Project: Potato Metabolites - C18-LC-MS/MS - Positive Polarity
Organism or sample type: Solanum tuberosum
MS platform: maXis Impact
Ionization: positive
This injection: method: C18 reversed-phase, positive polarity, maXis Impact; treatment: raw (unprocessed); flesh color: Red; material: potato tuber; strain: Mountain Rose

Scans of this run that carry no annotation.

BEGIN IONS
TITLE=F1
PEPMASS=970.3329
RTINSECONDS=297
147.046 41
148.048 11
187.107 13
293.102 30
336.124 37
354.131 100
355.135 47
498.176 22
516.182 22
970.324 32
END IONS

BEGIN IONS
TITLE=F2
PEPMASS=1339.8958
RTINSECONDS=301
271.060 100
272.064 15
433.112 28
434.116 8
725.206 42
726.211 16
727.210 5
887.261 57
888.263 28
889.263 10
END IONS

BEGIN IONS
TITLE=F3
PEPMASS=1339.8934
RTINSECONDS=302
271.060 100
272.063 18
433.112 28
434.114 7
725.207 39
726.210 17
887.261 53
888.263 27
889.265 9
END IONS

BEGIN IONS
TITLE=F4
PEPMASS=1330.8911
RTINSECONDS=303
271.059 100
272.062 20
433.112 26
434.116 6
725.207 45
726.209 19
727.211 6
887.260 62
888.262 36
889.270 11
END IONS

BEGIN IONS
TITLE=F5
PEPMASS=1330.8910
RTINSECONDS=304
271.059 100
272.061 27
433.113 38
434.118 9
725.208 43
726.210 22
727.215 7
887.262 60
888.260 28
889.265 11
END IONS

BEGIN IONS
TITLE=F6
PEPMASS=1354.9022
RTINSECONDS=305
271.060 100
272.063 14
433.111 32
725.206 38
726.209 14
755.217 14
887.260 43
888.259 23
889.264 10
917.271 18
END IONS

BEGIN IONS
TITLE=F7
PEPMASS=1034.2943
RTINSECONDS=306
147.044 42
271.058 37
293.101 35
418.090 82
419.094 26
433.108 30
580.147 46
872.239 33
887.254 22
1034.294 100
END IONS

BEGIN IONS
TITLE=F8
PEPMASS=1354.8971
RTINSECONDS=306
271.060 100
272.062 16
293.097 13
433.110 28
725.206 27
755.215 13
887.262 39
888.265 14
917.271 23
918.276 13
END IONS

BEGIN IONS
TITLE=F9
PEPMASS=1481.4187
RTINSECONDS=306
147.043 63
271.058 100
272.062 24
293.100 56
294.103 23
433.110 64
557.108 29
719.157 33
725.206 24
887.263 18
END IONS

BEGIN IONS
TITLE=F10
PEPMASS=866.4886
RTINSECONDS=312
147.042 1
197.120 1
215.138 1
271.066 1
293.098 1
864.471 1
866.487 100
END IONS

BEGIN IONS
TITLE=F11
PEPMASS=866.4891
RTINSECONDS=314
110.074 9
121.025 8
147.042 35
177.052 12
226.119 9
271.056 13
283.060 10
293.100 8
553.117 10
866.490 100
END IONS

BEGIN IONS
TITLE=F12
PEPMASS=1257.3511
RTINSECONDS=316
121.030 17
147.042 71
271.061 64
272.064 14
275.087 13
293.102 100
294.104 14
433.111 17
725.209 25
887.256 13
END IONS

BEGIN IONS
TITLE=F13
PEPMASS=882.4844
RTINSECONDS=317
147.042 1
227.098 1
271.058 6
293.103 1
433.109 1
541.104 1
725.201 2
794.384 1
880.944 1
882.483 100
END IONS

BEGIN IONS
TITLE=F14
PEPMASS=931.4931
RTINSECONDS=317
147.043 27
177.056 17
199.105 17
219.134 31
245.124 26
271.061 51
380.184 20
616.330 45
617.330 17
931.486 100
END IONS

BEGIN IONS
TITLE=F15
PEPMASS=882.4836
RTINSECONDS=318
147.043 29
173.058 3
271.059 73
272.065 4
293.102 29
433.112 22
725.209 21
882.483 100
END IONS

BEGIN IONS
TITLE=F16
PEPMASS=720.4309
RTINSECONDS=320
147.044 4
271.059 100
720.430 67
END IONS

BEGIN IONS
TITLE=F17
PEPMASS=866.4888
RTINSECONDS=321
110.072 1
145.048 1
147.044 1
163.057 1
175.110 1
199.171 1
200.169 1
863.440 1
864.475 1
866.489 100
END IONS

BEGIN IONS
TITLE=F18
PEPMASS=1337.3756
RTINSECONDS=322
147.043 63
271.059 100
272.062 18
293.101 85
294.106 14
433.112 25
513.115 16
541.112 30
559.123 34
703.164 13
END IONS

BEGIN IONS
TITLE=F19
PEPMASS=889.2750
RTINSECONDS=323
147.044 100
148.047 10
213.091 9
257.081 7
271.059 32
272.063 7
273.075 13
293.101 92
294.105 13
433.112 8
END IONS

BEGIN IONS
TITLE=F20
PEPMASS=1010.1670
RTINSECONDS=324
110.072 100
147.044 40
148.046 36
159.090 30
181.104 43
209.100 48
293.108 36
324.126 42
984.422 35
1005.910 41
END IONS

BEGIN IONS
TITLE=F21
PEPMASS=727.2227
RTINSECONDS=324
111.045 7
147.043 77
148.047 13
169.051 6
213.089 8
271.059 100
272.062 23
273.072 15
293.101 22
622.032 11
END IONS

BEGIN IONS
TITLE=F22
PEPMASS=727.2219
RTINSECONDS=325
147.044 21
169.097 4
271.059 100
272.062 20
273.068 5
293.101 8
622.027 5
725.202 6
END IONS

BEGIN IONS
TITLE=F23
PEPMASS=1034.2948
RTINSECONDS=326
147.044 19
293.101 18
402.096 38
418.092 54
419.094 15
580.143 43
581.151 12
742.198 17
872.240 19
1034.292 100
END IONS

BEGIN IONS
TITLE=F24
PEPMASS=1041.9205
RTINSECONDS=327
110.072 26
147.043 90
221.103 32
249.099 46
261.116 31
293.102 100
294.105 25
377.154 39
1037.296 29
1038.315 34
END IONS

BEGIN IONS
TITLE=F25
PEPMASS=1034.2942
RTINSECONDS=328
147.045 37
293.100 26
402.097 46
403.097 16
418.091 66
580.144 46
581.148 21
742.193 22
872.237 23
1034.294 100
END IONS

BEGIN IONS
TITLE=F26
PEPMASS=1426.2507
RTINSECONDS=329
110.072 21
349.163 16
377.155 65
378.161 14
448.197 25
449.193 14
563.219 83
564.225 37
1420.230 12
1426.250 100
END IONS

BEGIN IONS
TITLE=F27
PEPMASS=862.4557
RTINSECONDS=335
101.079 7
107.996 7
147.041 8
160.090 8
221.108 11
229.128 8
370.261 7
377.157 10
488.125 7
862.457 100
END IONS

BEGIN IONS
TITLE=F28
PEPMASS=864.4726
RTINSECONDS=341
147.050 12
185.015 10
263.144 10
270.196 9
696.373 11
697.368 10
860.404 23
861.487 15
862.474 15
864.477 100
END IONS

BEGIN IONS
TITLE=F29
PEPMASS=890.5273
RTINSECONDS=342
145.051 19
163.056 30
271.059 100
272.065 24
325.117 21
383.329 26
433.113 18
725.205 28
886.508 27
887.501 36
END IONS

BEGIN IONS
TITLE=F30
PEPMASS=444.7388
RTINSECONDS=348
396.322 4
398.341 100
399.344 28
400.347 5
END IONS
